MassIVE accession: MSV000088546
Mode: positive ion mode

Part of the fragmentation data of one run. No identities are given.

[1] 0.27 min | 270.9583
strong (>30%): 80.9481 96.9219 104.9925 214.0067
medium (5-30%): 82.9451 90.9768 98.9189 116.9925 135.0032 165.0138 203.0533 212.9998 225.0348 234.9817
weak (<5%): 62.9822 90.0550 105.9958 132.0770 137.0461 138.0496 142.0480 155.0797 158.9967 165.0009 177.0073 177.0613 212.9751 215.0098 235.9855

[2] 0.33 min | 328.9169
strong (>30%): 80.9481 135.0032 234.9816
medium (5-30%): 82.9451 162.0500 194.0229 203.0528 213.0000
weak (<5%): 62.9821 87.9772 91.8893 96.9219 136.0068 141.8332 162.0140 177.8966 191.0409 212.9753 214.0065 223.0636 235.9851 270.9585 271.9644 292.9404

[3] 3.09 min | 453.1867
strong (>30%): 453.1868
medium (5-30%): 57.0597 82.0217 89.0598 109.9822 110.9944 124.1395 138.8604 155.8710 277.1621 417.2114 425.7632

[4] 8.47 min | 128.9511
strong (>30%): 87.0042 113.9639
medium (5-30%): 77.9990 86.0065 88.9527 96.0094 111.9685
weak (<5%): 72.9374 97.0077 118.0351
